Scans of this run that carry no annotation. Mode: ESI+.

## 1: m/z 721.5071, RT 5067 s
strong (>30%): 184.0725
medium (5-30%): 156.8883 166.0693 188.9354 189.8873 195.1017 244.2599 262.3180 517.6298 609.4581 642.6024

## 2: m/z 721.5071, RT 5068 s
strong (>30%): 661.8619 703.0425 703.7644 704.7344
medium (5-30%): 463.3463 481.4078 483.4369 511.4408 515.1536 533.5215 574.6711 593.5637 595.4717 619.6776 635.8704 636.8466 637.7095 645.4368 647.5713 659.3464 661.0798 662.8384 663.8627 664.6636 675.5664 677.3468 679.7767 686.6527

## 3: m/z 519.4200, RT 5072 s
strong (>30%): 501.4274
medium (5-30%): 221.2091 281.2069 327.2132 371.2459 401.3642 431.3973 434.2102 445.4487 457.4413 459.2450 460.3925 461.4342 463.3719 475.4428 476.4960 477.2177 483.4421 502.4780 503.2264
weak (<5%): 253.2083 267.0922 363.3873 367.3446 379.7409 387.3528 489.0956 491.1773

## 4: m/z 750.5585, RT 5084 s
strong (>30%): 364.3654 690.6705 732.6708 733.7312
medium (5-30%): 184.0879 332.3067 365.4441 390.3743 392.3998 511.5555 562.6440 600.5029 626.6604 632.9918 646.5388 662.4813 663.7806 665.4402 676.5392 688.6617 689.6108 691.8019 692.7043 714.5791 715.8987 720.8497 734.7141 742.2168

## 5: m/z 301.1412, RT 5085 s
strong (>30%): 283.1849
medium (5-30%): 76.0376 100.0257 107.1259 161.1777 170.8848 175.1833 179.0301 187.2335 213.1840 214.9583 217.2353 227.1118 231.0854 241.0949 242.9779 245.1100 249.1567 259.2213 265.2786 269.1473 284.0314
weak (<5%): 127.0996 137.1597 189.1022 205.0203 273.2634

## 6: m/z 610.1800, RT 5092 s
strong (>30%): 285.0090 355.0691
medium (5-30%): 149.0445 167.0551 221.0837 239.0943 281.0504 296.3306 297.3339 299.0611 352.3926 353.3965 400.9837 415.0354 418.9945 591.6613
weak (<5%): 225.0422 266.9983 344.9758 592.6646

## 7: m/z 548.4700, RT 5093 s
strong (>30%): 106.9020 133.0854 245.8692 280.8599 292.2170 320.2615 332.6934 473.1173

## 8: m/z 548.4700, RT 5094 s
strong (>30%): 475.4487 530.4414 531.6127
medium (5-30%): 305.1891 338.3903 342.2261 361.2072 362.3167 380.2923 417.4863 418.3473 419.3524 461.3994 463.3456 471.4435 472.3039 474.1281 488.4335 489.4792 490.3832 491.1850 494.6775 503.1956 505.7857 512.4937 513.3870 518.4691 540.2641

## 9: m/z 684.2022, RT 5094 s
strong (>30%): 149.0444 221.0835 225.0422 285.0088 341.0167 359.0275 552.6057
medium (5-30%): 132.1378 167.0549 223.0625 239.0942 281.0502 296.3297 299.0609 324.9837 355.0686 400.9836 418.9937
weak (<5%): 266.9990 342.9996 344.9779 429.0882 475.0007 569.4023

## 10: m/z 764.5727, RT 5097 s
strong (>30%): 746.7173 747.6635
medium (5-30%): 281.0853 282.8183 465.2117 503.4997 526.5413 605.6208 614.5577 623.7036 634.4551 644.8771 647.7761 653.6287 678.6102 679.5231 680.5818 703.9657 704.7418 705.5952 706.7198 708.3744 718.7432 721.8442 728.8115 729.8580 748.6085 756.2008

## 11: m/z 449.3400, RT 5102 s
strong (>30%): 141.1823 142.1080 290.2564 291.2517 431.3846 433.1764
medium (5-30%): 85.0980 99.1212 123.1353 143.1453 149.0581 289.2229 307.3555 308.2313 309.2523 335.4069 351.0602 361.3504 375.3154 387.4621 389.3345 390.2595 391.4339 407.3118 413.4623 432.4458
weak (<5%): 183.0247 347.1824

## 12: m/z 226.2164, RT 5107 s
strong (>30%): 166.0414 167.1329
medium (5-30%): 86.0946 100.0782 123.1617 141.0490 150.0515 208.1414 209.1365 226.2158
weak (<5%): 121.9366 127.0424 154.1588 155.1774 168.1591 169.1519 180.1242 184.1998 193.2188

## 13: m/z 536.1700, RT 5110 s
strong (>30%): 149.0445 281.0504 299.0610 415.0354
medium (5-30%): 167.0550 221.0835 223.0629 239.0940 320.9185 326.9644 341.0168 344.9754 358.8431 359.0276 417.8561 476.8690
weak (<5%): 147.0651 225.0421 302.9080 322.9142 355.0691 392.8490 451.8608

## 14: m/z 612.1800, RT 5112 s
strong (>30%): 355.0688 356.0697 357.0665
medium (5-30%): 149.0443 151.0416 167.0551 221.0837 222.0840 223.0802 239.0940 240.0948 241.0910 281.0504 283.0479 285.0089 286.0088 287.0060 299.0609 300.0615 301.0578 346.9725 402.9813 417.0336 420.9919
weak (<5%): 344.9758 400.9825 401.9821 418.9950

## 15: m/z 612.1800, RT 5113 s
strong (>30%): 355.0939 356.1144 357.0997
medium (5-30%): 373.1219 579.2740 594.5333 595.3969
weak (<5%): 221.1277 223.1591 281.0613 283.1218 357.9977 371.1325 372.1940 527.3250 552.3752 593.6119

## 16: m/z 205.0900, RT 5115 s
strong (>30%): 149.1704 187.1562
medium (5-30%): 81.1145 109.1325 135.0861 146.9707 162.1191 163.0761 164.0481 177.1483 188.2281
weak (<5%): 95.1241 121.0416 171.2145

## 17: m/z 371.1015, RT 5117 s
strong (>30%): 285.0089 355.0690
medium (5-30%): 240.0571 266.9986 352.3926
weak (<5%): 91.1026 95.0852 106.8926 126.1095 133.0856 149.0438 171.1948 181.0810 209.1315 254.0691 281.0512 299.0602

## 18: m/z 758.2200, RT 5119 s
strong (>30%): 149.0443 184.0727 281.0502 299.0609 359.0276
medium (5-30%): 167.0549 221.0834 225.0421 239.0943 285.0092 341.0170 344.9749 355.0688 415.0351 429.0874
weak (<5%): 223.0627 326.9639 475.0013

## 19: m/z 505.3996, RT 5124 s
strong (>30%): 487.5125
medium (5-30%): 281.0893 283.1447 417.2404 431.2122 443.5004 445.3908 447.3768 449.3057 459.3643 461.4863 469.4843 477.8218 488.4149 496.7263
weak (<5%): 282.2058 297.2040 343.1576 355.3811 357.1713 361.3239 363.4384 405.3664 418.1109 420.2339 429.4304 463.6655 471.4546

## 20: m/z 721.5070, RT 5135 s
strong (>30%): 661.5438 703.0371 703.7476 704.6447
medium (5-30%): 184.1289 357.2770 373.3242 435.4880 469.2989 563.4613 590.9468 595.4362 597.4916 633.3531 636.5408 643.7314 645.6560 647.6400 662.8082 663.6744 677.7583 685.5435 686.6569 688.3918 691.6744 693.6176 699.8861 705.7668

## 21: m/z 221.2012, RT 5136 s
strong (>30%): 203.1085
medium (5-30%): 81.0812 151.9382 161.1011 163.1414 165.2055 175.1275 178.1100 179.1184 180.0827 204.1349
weak (<5%): 104.1193 125.1211 147.1717 162.0016 164.0765 177.1396 192.2427 193.1981

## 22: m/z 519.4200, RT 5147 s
strong (>30%): 501.4498
medium (5-30%): 251.1973 281.1910 313.2610 353.4053 387.3232 401.3173 403.3901 425.2731 431.4716 443.2772 445.4206 459.2683 460.1927 461.3791 483.4369 487.5847 502.3712 503.3076 510.8963
weak (<5%): 123.1216 137.0411 193.1700 375.3041 457.5370 475.4813 484.3734 491.5882

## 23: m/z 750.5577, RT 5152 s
strong (>30%): 732.7003
medium (5-30%): 328.2147 361.3755 364.2654 387.1191 390.4005 464.2013 494.4958 517.7738 609.8988 615.5559 626.7397 632.7233 633.6324 644.6771 652.7451 663.7157 665.3799 688.3258 690.7330 692.6172 702.9458 714.4532 715.1500 716.1570 717.3737 722.8918 733.6145

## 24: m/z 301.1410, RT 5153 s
strong (>30%): 301.1420
medium (5-30%): 240.1769 283.2504 284.1185
weak (<5%): 117.0871 139.0875 175.0946 179.0744 180.1581 181.0705 187.1676 189.8701 213.0895 217.2120 225.1342 233.2926 238.2762 241.2310 243.2066 256.0234 259.1723 265.1987 269.2120

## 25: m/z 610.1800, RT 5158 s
strong (>30%): 355.0690
medium (5-30%): 149.0445 167.0551 221.0837 239.0941 281.0504 285.0090 296.3307 299.0610 353.3965 400.9839 415.0352 418.9944 591.6619
weak (<5%): 225.0424 266.9982 297.3338 344.9752 352.3928

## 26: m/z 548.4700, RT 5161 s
strong (>30%): 120.9936 130.1132 133.0856 179.0393 211.8073 271.0922 464.1602 478.8699

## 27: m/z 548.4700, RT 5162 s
strong (>30%): 475.5423 530.4274 531.4279
medium (5-30%): 264.2349 305.2600 357.2419 361.3515 380.4272 385.3513 390.2514 417.2260 419.4821 447.5330 461.4666 463.5031 474.4461 488.5522 489.5329 490.3796 503.2475 506.3201 509.6787 512.5024 513.4012 539.1270 540.3023
weak (<5%): 227.2238 471.4576

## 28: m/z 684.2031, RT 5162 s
strong (>30%): 149.0444 221.0835 225.0421 285.0089 341.0168 359.0273 552.6057
medium (5-30%): 132.1379 167.0550 223.0625 239.0940 281.0508 296.3298 299.0608 324.9858 342.9960 355.0686 400.9835 418.9930 429.0883
weak (<5%): 227.0218 266.9985 344.9760 475.0009 534.5946

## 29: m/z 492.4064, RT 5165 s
strong (>30%): 432.3911 447.4526 474.5490 475.4589
medium (5-30%): 238.1956 241.2288 279.1725 306.2401 325.1449 343.3504 364.3517 365.3891 393.4614 403.3047 404.4019 405.3067 407.2963 415.4216 419.3879 433.4249 434.4004 436.4751 446.6731 448.3679 450.4079 457.4394 476.3831 483.2900

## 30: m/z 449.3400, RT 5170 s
strong (>30%): 141.1493 142.1565 289.2985 290.1942 291.1640 431.4217 432.4137
medium (5-30%): 86.1228 99.1093 111.0962 143.0683 307.2340 308.2527 309.2478 337.2864 349.3131 389.3431 390.3729 391.2459 403.3854 405.3613 406.3300 407.6727 413.1074 433.1469
weak (<5%): 137.1425 299.2813 417.3387

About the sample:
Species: Homo sapiens
Instrument: LTQ Orbitrap Velos
Treatment: icMERS-CoV infection
Method: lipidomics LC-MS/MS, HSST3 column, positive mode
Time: 0 h
Material: primary lung fibroblasts
Dataset: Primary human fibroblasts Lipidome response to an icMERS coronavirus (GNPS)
